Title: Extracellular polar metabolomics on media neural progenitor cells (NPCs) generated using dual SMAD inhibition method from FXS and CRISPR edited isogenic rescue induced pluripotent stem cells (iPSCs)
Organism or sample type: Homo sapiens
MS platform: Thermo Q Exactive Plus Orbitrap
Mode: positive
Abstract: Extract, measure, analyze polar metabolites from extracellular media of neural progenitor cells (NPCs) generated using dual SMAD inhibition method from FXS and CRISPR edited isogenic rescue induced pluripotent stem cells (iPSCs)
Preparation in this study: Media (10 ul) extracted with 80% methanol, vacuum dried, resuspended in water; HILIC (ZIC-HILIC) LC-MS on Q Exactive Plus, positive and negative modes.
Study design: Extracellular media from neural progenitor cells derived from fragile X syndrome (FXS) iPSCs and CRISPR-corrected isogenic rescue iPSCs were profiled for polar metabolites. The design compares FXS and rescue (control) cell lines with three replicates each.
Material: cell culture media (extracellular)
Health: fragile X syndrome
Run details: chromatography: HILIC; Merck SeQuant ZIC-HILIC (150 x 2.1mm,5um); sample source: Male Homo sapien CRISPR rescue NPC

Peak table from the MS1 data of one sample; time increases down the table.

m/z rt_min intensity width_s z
173.071 0.15 4.3e4 12 -
161.128 0.17 5.0e4 12 -
150.091 0.19 5.9e4 22 -
214.099 0.19 5.0e4 10 -
144.138 0.19 4.6e4 16 -
172.112 0.19 4.0e4 9 -
204.113 0.24 5.7e4 16 -
240.113 0.24 5.0e4 14 -
208.023 0.27 9.9e4 10 -
123.067 0.27 4.3e4 13 -
163.050 0.29 5.1e4 32 -
207.113 0.29 5.1e4 27 -
215.081 0.31 4.0e4 6 -
118.092 0.34 4.8e4 7 -
315.017 0.39 8.3e4 22 -
215.139 0.41 6.2e4 42 -
224.103 0.41 5.4e4 12 -
198.112 0.41 5.3e4 20 -
100.040 0.41 4.4e4 10 -
136.067 0.43 7.7e4 19 -
541.262 0.43 6.1e4 29 -
629.314 0.43 5.7e4 10 -
104.037 0.43 5.3e4 12 -
206.081 0.43 4.5e4 14 -
217.097 0.43 4.5e4 33 -
191.093 0.43 4.4e4 20 -
208.023 0.46 1.3e5 16 -
215.081 0.46 5.2e4 26 -
142.123 0.46 3.8e4 23 -
673.339 0.48 4.5e4 14 -
388.253 0.51 6.7e4 105 -
174.077 0.51 5.3e4 10 -
172.133 0.51 5.2e4 20 -
223.074 0.51 3.8e4 13 -
124.052 0.53 4.8e4 9 -
97.029 0.53 4.0e4 19 -
189.066 0.56 5.5e4 29 -
388.341 0.56 5.2e4 46 -
161.128 0.60 7.7e4 56 -
164.067 0.60 5.7e4 19 -
128.107 0.60 5.5e4 20 -
205.108 0.60 4.9e4 12 -
319.072 0.60 4.7e4 25 -
168.138 0.60 4.1e4 12 -
214.984 0.60 3.8e4 17 -
156.065 0.63 6.4e4 14 -
185.038 0.63 5.8e4 12 -
144.138 0.63 4.5e4 17 -
193.154 0.63 4.4e4 16 -
163.123 0.63 4.3e4 12 -
282.119 0.63 4.1e4 16 -
300.201 0.65 5.0e4 38 -
110.097 0.65 3.9e4 14 -
165.077 0.65 3.7e4 7 -
461.181 0.68 5.4e4 16 -
215.158 0.68 5.2e4 19 -
176.070 0.68 4.9e4 20 -
663.452 0.68 4.8e4 13 -
149.107 0.68 4.4e4 17 -
133.079 0.68 3.7e4 13 -
118.082 0.70 1.3e5 25 -
153.077 0.70 4.2e4 12 -
136.067 0.72 7.7e4 9 -
174.102 0.72 5.4e4 32 -
192.088 0.72 5.2e4 14 -
270.109 0.72 5.1e4 17 -
139.988 0.72 4.5e4 13 -
91.055 0.75 2.5e5 27 -
130.164 0.75 1.0e5 22 -
193.108 0.75 7.0e4 103 -
117.066 0.75 6.3e4 91 -
249.144 0.77 7.2e4 69 -
150.055 0.77 7.2e4 26 -
251.248 0.77 4.6e4 23 -
173.071 0.77 3.8e4 12 -
204.066 0.77 3.8e4 13 -
129.139 0.80 5.0e4 27 -
235.080 0.80 4.8e4 30 -
119.118 0.80 4.2e4 14 -
131.156 0.82 6.4e4 30 -
236.164 0.82 5.8e4 30 -
87.044 0.82 4.3e4 20 -
101.060 0.87 4.9e4 17 -
180.065 0.87 4.9e4 12 -
118.082 0.89 1.0e5 27 -
130.154 0.89 9.5e4 42 -
163.108 0.89 6.7e4 40 -
629.313 0.89 6.6e4 16 -
409.271 0.89 5.7e4 13 -
130.106 0.89 4.9e4 12 -
234.185 0.92 5.7e4 40 -
100.051 0.92 4.5e4 12 -
348.070 0.94 9.2e4 40 -
123.067 0.94 5.7e4 30 -
168.149 0.94 5.5e4 17 -
673.339 0.94 5.3e4 26 -
438.378 0.94 4.7e4 9 -
130.164 0.96 8.3e4 48 -
164.070 0.96 5.4e4 53 -
157.061 0.96 5.0e4 19 -
168.138 0.96 4.8e4 23 -
182.165 0.96 4.7e4 48 -
233.044 0.99 5.7e4 14 -
319.072 0.99 5.5e4 16 -
156.102 0.99 4.4e4 20 -
150.077 1.01 4.2e5 52 -
136.067 1.01 1.0e5 35 -
118.083 1.01 9.7e4 22 -
136.076 1.01 8.4e4 87 -
207.113 1.01 8.2e4 68 -
150.091 1.01 6.7e4 30 -
165.077 1.01 6.4e4 13 -
129.055 1.01 5.9e4 29 -
284.196 1.01 5.6e4 23 -
205.108 1.01 5.5e4 23 -
233.092 1.01 5.4e4 33 -
112.112 1.01 5.2e4 45 -
321.130 1.01 5.0e4 13 -
192.065 1.01 4.9e4 10 -
125.084 1.01 4.6e4 20 -
227.139 1.06 5.1e4 19 -
224.103 1.06 5.0e4 32 -
248.077 1.08 8.4e4 104 -
85.040 1.08 7.6e4 30 -
192.088 1.08 5.6e4 23 -
476.306 1.08 5.3e4 39 -
184.097 1.08 4.5e4 29 -
393.297 1.08 4.3e4 16 -
137.071 1.11 2.3e5 25 -
192.175 1.11 1.3e5 42 -
118.082 1.11 1.1e5 33 -
156.065 1.11 5.2e4 20 -
222.149 1.11 4.7e4 20 -
164.067 1.13 6.9e4 53 -
432.280 1.13 6.7e4 81 -
228.134 1.13 6.3e4 61 -
196.097 1.13 6.2e4 36 -
191.093 1.13 5.1e4 16 -
203.102 1.16 4.6e4 26 -
91.055 1.18 3.0e5 26 -
157.170 1.18 9.9e4 51 -
337.296 1.18 8.4e4 48 -
132.056 1.18 4.8e4 19 -
214.984 1.18 4.6e4 29 -
121.040 1.18 4.4e4 14 -
89.060 1.18 4.0e4 10 -
146.117 1.20 7.6e4 53 -
213.232 1.20 7.2e4 27 -
103.087 1.20 7.0e4 40 -
144.927 1.20 4.7e4 46 -
184.144 1.20 4.0e4 23 -
204.123 1.23 9.3e4 61 -
137.107 1.23 8.0e4 55 -
497.235 1.23 6.6e4 94 -
213.113 1.23 4.4e4 14 -
176.070 1.23 4.4e4 10 -
222.123 1.23 4.3e4 23 -
365.157 1.25 7.6e4 103 -
259.190 1.25 6.8e4 65 -
118.092 1.25 4.5e4 29 -
236.103 1.25 4.4e4 19 -
189.066 1.25 4.1e4 19 -
146.165 1.28 7.6e4 62 -
176.082 1.28 5.4e4 51 -
163.123 1.28 4.1e4 10 -
91.055 1.30 2.8e5 6 -
186.076 1.30 6.8e4 71 -
200.058 1.30 6.6e4 19 -
82.066 1.30 6.2e4 14 -
198.112 1.30 5.0e4 26 -
241.118 1.30 4.5e4 19 -
136.056 1.33 6.7e4 16 -
257.113 1.33 6.6e4 38 -
315.017 1.33 5.3e4 33 -
97.029 1.33 4.9e4 36 -
100.051 1.33 4.3e4 12 -
196.108 1.35 7.5e4 71 -
150.091 1.35 5.3e4 14 -
101.060 1.35 4.4e4 12 -
153.077 1.35 4.2e4 14 -
207.157 1.37 5.6e4 26 -
174.112 1.37 4.6e4 42 -
181.133 1.37 4.0e4 20 -
208.022 1.40 1.1e5 39 -
225.131 1.40 9.4e4 68 -
182.165 1.40 5.8e4 32 -
215.139 1.40 4.7e4 30 -
124.052 1.42 4.5e4 22 -
91.055 1.45 3.0e5 9 -
160.076 1.45 7.5e4 56 -
129.055 1.45 6.4e4 30 -
174.077 1.45 5.6e4 68 -
244.083 1.45 5.6e4 62 -
150.066 1.45 5.3e4 25 -
238.118 1.45 5.0e4 27 -
175.119 1.45 4.8e4 32 -
206.154 1.47 3.8e5 51 -
203.121 1.47 8.9e4 97 -
210.196 1.47 8.2e4 59 -
136.067 1.47 7.2e4 22 -
142.106 1.47 6.2e4 46 -
239.248 1.47 5.4e4 32 -
214.099 1.47 5.1e4 26 -
205.108 1.47 5.0e4 16 -
140.082 1.49 2.5e5 111 -
106.086 1.49 2.4e5 101 -
238.199 1.49 1.6e5 40 -
122.086 1.49 5.5e4 55 -
123.067 1.49 5.5e4 25 -
237.123 1.49 5.0e4 23 -
119.118 1.52 6.9e4 29 -
223.165 1.52 6.5e4 59 -
191.092 1.52 5.5e4 23 -
147.076 1.52 5.3e4 22 -
140.107 1.52 4.7e4 12 -
154.072 1.54 5.3e4 36 -
140.070 1.57 1.2e5 20 -
177.138 1.57 5.7e4 10 -
222.149 1.57 5.3e4 19 -
164.070 1.57 5.3e4 16 -
174.102 1.57 5.3e4 51 -
176.070 1.57 4.8e4 14 -
163.098 1.59 1.5e5 111 -
97.040 1.59 5.5e4 45 -
218.092 1.59 5.1e4 12 -
178.108 1.59 4.8e4 14 -
130.123 1.61 4.0e5 78 -
118.083 1.61 1.0e5 29 -
178.116 1.61 8.2e4 25 -
235.080 1.61 6.1e4 43 -
161.128 1.61 5.6e4 26 -
181.108 1.61 5.5e4 29 -
236.103 1.61 4.6e4 16 -
193.154 1.61 4.5e4 30 -
208.022 1.64 1.3e5 12 -
178.133 1.64 1.2e5 58 -
198.149 1.64 1.2e5 59 -
136.067 1.64 7.7e4 13 -
453.209 1.64 6.7e4 101 -
122.086 1.64 6.3e4 14 -
476.306 1.64 6.2e4 30 -
432.280 1.64 6.1e4 7 -
373.086 1.64 6.0e4 16 -
353.145 1.64 5.2e4 26 -
278.065 1.64 4.7e4 14 -
85.040 1.64 4.6e4 10 -
137.071 1.66 2.4e5 38 -
199.217 1.66 1.4e5 23 -
339.311 1.66 1.3e5 35 -
182.190 1.66 7.6e4 35 -
241.101 1.66 7.5e4 17 -
339.373 1.66 6.7e4 84 -
178.086 1.66 5.7e4 16 -
365.105 1.69 2.2e5 7 -
444.123 1.69 7.8e4 20 -
178.129 1.69 7.7e4 88 -
136.056 1.69 7.4e4 13 -
165.077 1.69 6.7e4 12 -
163.108 1.69 6.5e4 17 -
208.133 1.69 5.4e4 33 -
129.139 1.69 5.3e4 30 -
164.057 1.69 5.2e4 20 -
176.875 1.69 5.0e4 9 -
118.082 1.73 1.2e5 33 -
122.077 1.73 7.1e4 46 -
206.092 1.73 6.8e4 100 -
206.129 1.73 6.4e4 16 -
318.077 1.73 6.3e4 13 -
100.051 1.73 5.6e4 22 -
179.119 1.73 5.5e4 10 -
214.099 1.73 4.9e4 9 -
278.903 1.73 4.6e4 13 -
717.366 1.73 4.5e4 12 -
212.118 1.76 3.5e5 36 -
208.023 1.76 9.2e4 9 -
245.149 1.76 5.2e4 35 -
156.102 1.76 5.2e4 9 -
213.113 1.76 4.2e4 10 -
128.107 1.78 6.7e4 27 -
150.091 1.78 5.1e4 12 -
211.180 1.81 1.5e5 32 -
628.194 1.83 1.6e5 7 -
434.779 1.83 1.5e5 7 -
350.206 1.83 1.4e5 6 -
290.189 1.83 1.4e5 7 -
702.212 1.83 1.1e5 6 -
371.101 1.85 1.4e5 6 -
420.332 1.85 1.0e5 6 -
223.064 1.85 8.0e4 7 -
468.389 1.85 5.9e4 7 -
752.515 1.90 4.2e5 10 1
293.191 1.90 4.0e5 10 2
796.542 1.90 2.3e5 10 -
300.199 1.90 2.0e5 9 2
840.567 1.90 1.6e5 6 -
721.470 1.90 1.4e5 17 -
641.366 1.90 1.1e5 7 -
717.469 1.90 1.1e5 19 -
671.436 1.90 9.3e4 12 -
424.363 1.90 7.2e4 13 -
773.444 1.90 7.1e4 6 -
400.305 1.93 2.9e5 12 1
421.317 1.93 2.8e5 10 -
712.965 1.93 2.2e5 12 -
570.386 1.93 2.0e5 9 -
272.222 1.93 1.6e5 17 -
348.201 1.93 1.5e5 7 -
306.218 1.93 1.3e5 7 -
685.392 1.93 1.2e5 9 -
293.222 1.93 1.2e5 9 -
597.340 1.93 1.1e5 9 -
697.454 1.93 1.1e5 9 -
113.060 1.95 2.4e5 17 -
460.269 1.95 2.3e5 10 -
119.086 1.95 2.1e5 12 -
732.476 1.95 1.8e5 20 -
729.475 1.95 1.8e5 13 -
746.487 1.95 1.8e5 13 -
692.451 1.95 1.7e5 12 -
304.175 1.95 1.6e5 9 -
745.574 1.95 1.3e5 16 -
356.279 1.95 9.1e4 6 -
809.524 1.95 8.6e4 9 -
717.559 1.95 8.5e4 12 -
392.228 1.95 7.6e4 7 -
378.212 1.95 7.5e4 6 -
121.065 1.97 3.0e5 12 -
267.123 1.97 2.7e5 10 -
736.478 1.97 2.7e5 12 1
724.472 1.97 2.1e5 12 1
744.489 1.97 1.8e5 10 -
719.466 1.97 1.7e5 14 -
731.477 1.97 1.5e5 10 -
728.475 1.97 1.5e5 9 -
742.481 1.97 1.4e5 12 1
745.667 1.97 1.4e5 9 -
721.551 1.97 1.4e5 13 -
708.458 1.97 1.3e5 9 -
678.428 1.97 1.3e5 10 -
720.386 1.97 1.3e5 19 -
693.454 1.97 1.2e5 17 -
752.487 1.97 1.2e5 17 -
759.492 1.97 1.2e5 20 -
757.493 1.97 1.2e5 10 -
700.456 1.97 1.2e5 13 -
734.477 1.97 1.2e5 16 -
309.217 1.97 1.1e5 7 -
748.571 1.97 1.1e5 12 -
675.441 1.97 1.0e5 12 -
768.499 1.97 1.0e5 27 -
748.487 1.97 9.6e4 9 -
109.101 1.97 9.0e4 30 -
806.525 1.97 8.5e4 13 -
709.462 2.00 2.3e5 9 -
381.286 2.00 2.1e5 10 -
704.459 2.00 1.8e5 13 1
727.475 2.00 1.3e5 14 -
740.391 2.00 1.3e5 16 -
732.561 2.00 1.1e5 12 1
709.376 2.00 1.1e5 13 -
762.495 2.00 1.0e5 10 -
725.385 2.00 9.8e4 19 -
703.461 2.02 2.2e5 12 -
746.067 2.02 1.5e5 12 -
731.392 2.02 1.3e5 13 -
757.404 2.02 1.3e5 17 -
713.378 2.02 1.1e5 13 -
718.133 2.02 1.0e5 9 3
733.480 2.02 1.0e5 9 -
745.392 2.02 1.0e5 9 -
747.486 2.02 9.8e4 13 -
111.081 2.02 9.7e4 16 -
749.487 2.05 1.2e5 14 -
691.453 2.05 1.2e5 6 -
716.468 2.05 1.2e5 20 -
316.212 2.05 1.0e5 9 -
736.564 2.05 8.3e4 10 -
195.138 2.05 7.6e4 9 -
713.851 2.05 7.4e4 6 -
228.196 2.07 4.1e5 22 -
720.467 2.07 1.9e5 13 -
701.455 2.07 1.2e5 19 -
710.463 2.07 1.2e5 17 -
741.067 2.07 1.2e5 12 -
467.322 2.07 1.2e5 10 -
704.373 2.07 1.1e5 10 -
332.279 2.07 1.0e5 9 -
713.465 2.07 9.7e4 22 -
769.502 2.10 1.0e5 19 -
255.159 2.10 8.9e4 6 -
101.060 2.10 8.0e4 12 -
121.101 2.10 7.3e4 14 -
331.205 2.12 4.2e5 9 1
240.180 2.12 1.7e5 9 -
254.211 2.12 1.1e5 10 -
95.086 2.12 1.1e5 27 -
758.947 2.12 9.3e4 16 -
752.399 2.12 8.7e4 12 -
399.246 2.14 2.7e5 10 2
764.499 2.14 1.3e5 20 -
